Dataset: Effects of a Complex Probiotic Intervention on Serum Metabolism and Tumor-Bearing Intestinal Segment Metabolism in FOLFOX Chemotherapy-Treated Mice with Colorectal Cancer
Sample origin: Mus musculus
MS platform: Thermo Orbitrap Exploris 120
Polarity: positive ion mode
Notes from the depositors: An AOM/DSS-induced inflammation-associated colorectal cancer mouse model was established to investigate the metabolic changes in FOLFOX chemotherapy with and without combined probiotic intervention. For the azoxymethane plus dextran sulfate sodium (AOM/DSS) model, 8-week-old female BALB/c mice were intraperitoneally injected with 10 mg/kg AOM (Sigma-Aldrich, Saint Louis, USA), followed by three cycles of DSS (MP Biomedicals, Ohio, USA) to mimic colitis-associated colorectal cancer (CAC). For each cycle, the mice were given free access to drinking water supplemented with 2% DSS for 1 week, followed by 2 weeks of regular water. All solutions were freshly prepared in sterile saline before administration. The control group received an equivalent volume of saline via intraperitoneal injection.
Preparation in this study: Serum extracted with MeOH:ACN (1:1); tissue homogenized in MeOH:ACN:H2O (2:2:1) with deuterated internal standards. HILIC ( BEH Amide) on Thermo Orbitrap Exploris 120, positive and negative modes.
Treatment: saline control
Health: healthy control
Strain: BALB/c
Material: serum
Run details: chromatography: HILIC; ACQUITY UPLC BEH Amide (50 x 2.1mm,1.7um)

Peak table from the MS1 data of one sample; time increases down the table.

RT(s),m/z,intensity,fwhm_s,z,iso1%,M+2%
6,88.076,1.1e6,14,-,-,-
8,74.100,6.4e4,12,-,-,-
9,102.128,1.3e6,6,-,-,-
10,74.099,1.3e5,12,-,-,-
14,351.017,8.9e5,3,-,-,-
15,248.070,2.2e6,3,-,-,-
15,478.106,2.1e6,3,-,-,-
15,151.087,2.0e6,4,-,-,-
15,519.139,2.7e6,2,-,-,-
15,248.059,2.5e6,2,-,-,-
15,832.241,2.5e6,3,-,-,-
15,912.764,2.2e6,3,1,61,-
15,968.771,1.8e6,3,1,66,-
15,886.746,1.4e6,3,-,-,-
15,992.772,1.4e6,3,1,62,78
15,461.079,1.3e6,3,-,-,-
15,942.755,9.5e5,3,-,-,-
16,918.755,3.0e6,3,1,68,-
16,888.764,2.8e6,3,1,65,-
16,1014.788,2.8e6,3,-,-,-
16,846.755,2.6e6,3,1,56,-
16,672.343,2.6e6,2,-,-,-
16,914.780,2.6e6,3,1,60,-
16,890.779,2.4e6,3,-,-,-
16,844.739,2.0e6,3,-,-,-
16,339.289,2.0e6,3,-,-,-
16,848.770,1.9e6,3,-,-,-
16,916.793,1.9e6,2,-,-,-
16,1012.772,1.9e6,3,-,-,-
16,868.739,1.8e6,3,1,57,-
16,970.783,1.5e6,3,1,66,-
16,892.738,1.5e6,3,-,-,-
16,367.336,1.4e6,2,-,-,-
16,383.367,1.4e6,4,-,-,-
16,972.799,1.0e6,3,-,-,-
16,618.477,8.1e5,4,-,-,-
17,228.196,2.1e6,3,-,-,-
17,335.022,1.9e6,5,-,-,-
17,395.365,1.4e6,3,-,-,-
18,358.176,5.0e5,4,-,-,-
